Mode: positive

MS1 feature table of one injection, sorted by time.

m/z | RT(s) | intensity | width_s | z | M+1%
484.491 | 907 | 2.1e1 | 5 | - | -
523.514 | 907 | 1.5e1 | 5 | - | -
711.180 | 907 | 1.5e1 | 5 | - | -
449.269 | 908 | 6.0e1 | 5 | - | -
687.150 | 908 | 3.4e1 | 5 | - | -
486.298 | 908 | 2.9e1 | 16 | - | -
1023.480 | 908 | 2.6e1 | 11 | - | -
271.098 | 908 | 2.1e1 | 6 | - | -
703.149 | 908 | 1.5e1 | 5 | - | -
641.138 | 908 | 3.9e1 | 11 | - | -
520.491 | 908 | 3.5e1 | 8 | - | -
117.966 | 908 | 2.4e1 | 11 | - | -
113.967 | 908 | 2.3e1 | 30 | - | -
156.993 | 908 | 2.2e1 | 7 | - | -
646.617 | 908 | 1.9e1 | 4 | - | -
637.659 | 908 | 1.7e1 | 5 | - | -
663.661 | 908 | 1.4e1 | 4 | - | -
292.618 | 908 | 1.4e1 | 5 | - | -
554.569 | 909 | 3.0e1 | 4 | - | -
494.480 | 909 | 2.5e1 | 5 | - | -
642.604 | 909 | 1.3e1 | 5 | - | -
608.607 | 909 | 3.3e1 | 3 | - | -
606.605 | 909 | 3.1e1 | 5 | - | -
574.533 | 909 | 2.9e1 | 9 | - | -
1025.476 | 909 | 2.6e1 | 3 | - | -
136.027 | 909 | 2.3e1 | 2 | - | -
291.617 | 909 | 2.2e1 | 5 | - | -
239.243 | 909 | 2.0e1 | 10 | - | -
666.707 | 909 | 1.5e1 | 4 | - | -
634.627 | 910 | 3.6e1 | 5 | - | -
566.577 | 910 | 3.5e1 | 3 | - | -
291.624 | 910 | 2.2e1 | 9 | - | -
626.229 | 910 | 1.4e1 | 5 | - | -
572.529 | 910 | 1.3e1 | 6 | - | -
290.620 | 910 | 1.2e1 | 3 | - | -
561.521 | 910 | 1.2e1 | 3 | - | -
580.208 | 910 | 5.1e1 | 6 | - | -
991.558 | 910 | 3.9e1 | 7 | - | -
468.286 | 910 | 2.7e1 | 22 | - | -
256.922 | 910 | 2.0e1 | 4 | - | -
521.503 | 910 | 1.8e1 | 6 | - | -
113.522 | 910 | 1.6e1 | 7 | - | -
683.163 | 910 | 1.6e1 | 4 | - | -
702.690 | 910 | 1.4e1 | 3 | - | -
625.656 | 910 | 1.3e1 | 5 | - | -
809.057 | 910 | 1.1e1 | 7 | - | -
580.219 | 911 | 5.0e1 | 4 | - | -
540.204 | 911 | 3.5e1 | 6 | - | -
100.961 | 911 | 2.9e1 | 9 | - | -
114.018 | 911 | 2.6e1 | 24 | - | -
575.527 | 911 | 1.9e1 | 5 | - | -
518.483 | 911 | 1.6e1 | 5 | - | -
142.989 | 911 | 4.1e1 | 7 | - | -
534.507 | 911 | 3.9e1 | 9 | - | -
592.591 | 911 | 3.3e1 | 9 | - | -
590.573 | 911 | 3.0e1 | 6 | - | -
102.508 | 911 | 2.1e1 | 6 | - | -
637.653 | 911 | 1.7e1 | 5 | - | -
167.989 | 911 | 1.5e1 | 7 | - | -
145.960 | 912 | 4.9e1 | 9 | - | -
508.494 | 912 | 3.2e1 | 10 | - | -
110.021 | 912 | 3.2e1 | 18 | - | -
507.473 | 912 | 1.2e1 | 4 | - | -
223.993 | 912 | 5.3e1 | 10 | - | -
536.527 | 912 | 3.6e1 | 9 | - | -
682.153 | 912 | 3.3e1 | 9 | - | -
270.108 | 912 | 2.8e1 | 5 | - | -
311.259 | 912 | 2.6e1 | 4 | - | -
313.911 | 912 | 2.4e1 | 4 | - | -
970.564 | 912 | 1.8e1 | 3 | - | -
481.448 | 912 | 1.3e1 | 5 | - | -
144.986 | 913 | 4.9e1 | 4 | - | -
564.550 | 913 | 4.2e1 | 5 | - | -
566.570 | 913 | 3.9e1 | 2 | - | -
538.219 | 913 | 2.6e1 | 8 | - | -
506.475 | 913 | 2.2e1 | 5 | - | -
518.474 | 913 | 1.7e1 | 3 | - | -
626.219 | 913 | 1.6e1 | 7 | - | -
552.548 | 913 | 4.3e1 | 4 | - | -
138.981 | 913 | 3.8e1 | 24 | - | -
524.524 | 913 | 3.4e1 | 10 | - | -
610.625 | 913 | 3.1e1 | 5 | - | -
578.558 | 913 | 2.8e1 | 4 | - | -
574.548 | 913 | 2.4e1 | 4 | - | -
101.011 | 914 | 4.4e1 | 31 | - | -
622.635 | 914 | 3.2e1 | 10 | - | -
593.597 | 914 | 2.2e1 | 4 | - | -
156.997 | 914 | 2.0e1 | 3 | - | -
513.238 | 914 | 1.2e1 | 6 | - | -
101.509 | 914 | 4.8e1 | 26 | - | -
550.542 | 914 | 4.2e1 | 10 | - | -
602.578 | 914 | 2.2e1 | 12 | - | -
100.959 | 914 | 2.0e1 | 3 | - | -
539.546 | 914 | 1.7e1 | 5 | - | -
468.474 | 914 | 1.6e1 | 5 | - | -
125.973 | 914 | 1.2e1 | 15 | - | -
588.543 | 915 | 2.7e1 | 4 | - | -
664.692 | 915 | 1.8e1 | 7 | - | -
1047.453 | 915 | 1.1e1 | 6 | - | -
144.983 | 915 | 5.6e1 | 7 | - | -
223.990 | 915 | 4.6e1 | 5 | - | -
548.518 | 915 | 3.8e1 | 3 | - | -
284.916 | 915 | 3.6e1 | 13 | - | -
641.146 | 915 | 2.7e1 | 6 | - | -
498.502 | 915 | 2.6e1 | 13 | - | -
992.541 | 915 | 2.5e1 | 5 | - | -
565.554 | 915 | 2.4e1 | 4 | - | -
554.575 | 915 | 2.4e1 | 4 | - | -
642.615 | 915 | 1.5e1 | 7 | - | -
513.524 | 915 | 1.4e1 | 4 | - | -
1125.427 | 915 | 1.2e1 | 5 | - | -
703.118 | 915 | 1.2e1 | 6 | - | -
302.984 | 916 | 5.2e1 | 9 | - | -
142.993 | 916 | 4.1e1 | 10 | - | -
536.514 | 916 | 3.7e1 | 7 | - | -
625.636 | 916 | 1.8e1 | 4 | - | -
672.642 | 916 | 1.3e1 | 3 | - | -
182.195 | 916 | 1.2e1 | 7 | - | -
138.986 | 916 | 4.5e1 | 5 | - | -
606.598 | 916 | 3.3e1 | 7 | - | -
622.624 | 916 | 3.1e1 | 5 | 1 | 52
648.648 | 916 | 2.7e1 | 10 | - | -
689.144 | 916 | 1.7e1 | 7 | - | -
927.257 | 916 | 1.6e1 | 6 | - | -
552.567 | 917 | 3.7e1 | 5 | - | -
540.555 | 917 | 3.5e1 | 11 | - | -
646.621 | 917 | 2.4e1 | 5 | - | -
453.801 | 917 | 2.3e1 | 5 | - | -
617.579 | 917 | 1.6e1 | 5 | - | -
165.995 | 917 | 3.4e1 | 7 | - | -
610.615 | 917 | 2.9e1 | 3 | - | -
535.493 | 917 | 2.0e1 | 3 | - | -
450.261 | 917 | 2.0e1 | 6 | - | -
659.275 | 917 | 1.7e1 | 5 | - | -
649.641 | 917 | 1.7e1 | 10 | - | -
652.687 | 917 | 1.7e1 | 11 | - | -
183.972 | 917 | 1.5e1 | 7 | - | -
224.996 | 917 | 1.2e1 | 6 | - | -
670.626 | 917 | 1.2e1 | 5 | - | -
486.302 | 918 | 2.1e1 | 3 | - | -
561.513 | 918 | 1.4e1 | 3 | - | -
559.135 | 918 | 5.7e1 | 3 | 1 | 34
542.209 | 918 | 4.5e1 | 8 | - | -
991.555 | 918 | 4.2e1 | 14 | - | -
634.621 | 918 | 3.5e1 | 5 | - | -
569.191 | 918 | 3.3e1 | 4 | - | -
372.110 | 918 | 3.1e1 | 3 | - | -
574.538 | 918 | 2.9e1 | 8 | - | -
373.103 | 918 | 2.6e1 | 3 | - | -
715.206 | 918 | 2.2e1 | 5 | - | -
643.130 | 918 | 2.0e1 | 5 | - | -
577.539 | 918 | 1.8e1 | 4 | - | -
603.579 | 918 | 1.5e1 | 3 | - | -
271.098 | 918 | 1.4e1 | 4 | - | -
523.520 | 918 | 1.4e1 | 3 | - | -
1027.470 | 918 | 1.3e1 | 3 | - | -
449.273 | 919 | 5.8e1 | 10 | - | -
465.271 | 919 | 5.7e1 | 7 | - | -
550.530 | 919 | 4.5e1 | 4 | - | -
145.958 | 919 | 4.2e1 | 16 | - | -
596.628 | 919 | 3.5e1 | 5 | - | -
554.185 | 919 | 3.0e1 | 3 | - | -
687.148 | 919 | 3.0e1 | 15 | - | -
100.961 | 919 | 2.9e1 | 12 | - | -
496.493 | 919 | 2.9e1 | 4 | - | -
636.652 | 919 | 2.7e1 | 8 | - | -
660.657 | 919 | 2.5e1 | 6 | - | -
136.025 | 919 | 2.2e1 | 7 | - | -
580.580 | 919 | 4.2e1 | 12 | - | -
270.288 | 919 | 3.4e1 | 5 | - | -
602.562 | 919 | 3.3e1 | 5 | - | -
560.522 | 919 | 2.9e1 | 10 | - | -
546.508 | 919 | 2.8e1 | 14 | - | -
540.563 | 919 | 2.6e1 | 5 | - | -
244.893 | 919 | 2.1e1 | 7 | - | -
992.574 | 919 | 1.8e1 | 7 | - | -
165.993 | 920 | 4.2e1 | 10 | - | -
595.609 | 920 | 3.0e1 | 7 | - | -
1025.499 | 920 | 2.2e1 | 8 | - | -
544.211 | 920 | 2.0e1 | 13 | - | -
427.308 | 920 | 1.1e1 | 4 | - | -
620.614 | 920 | 3.4e1 | 4 | - | -
582.604 | 920 | 2.6e1 | 7 | - | -
590.267 | 920 | 1.3e1 | 3 | - | -
608.622 | 921 | 3.3e1 | 8 | - | -
523.242 | 921 | 1.8e1 | 5 | - | -
522.502 | 921 | 4.7e1 | 7 | - | -
539.208 | 921 | 4.0e1 | 9 | - | -
512.526 | 921 | 2.6e1 | 14 | - | -
553.556 | 921 | 2.0e1 | 6 | - | -
539.544 | 921 | 2.0e1 | 3 | - | -
1013.528 | 921 | 1.5e1 | 8 | - | -
506.252 | 921 | 1.4e1 | 3 | - | -
497.474 | 921 | 1.3e1 | 5 | - | -
604.591 | 922 | 3.1e1 | 12 | - | -
662.672 | 922 | 2.5e1 | 5 | - | -
970.583 | 922 | 2.0e1 | 3 | - | -
506.471 | 922 | 1.9e1 | 9 | - | -
649.652 | 922 | 1.9e1 | 4 | - | -
542.551 | 922 | 1.7e1 | 7 | - | -
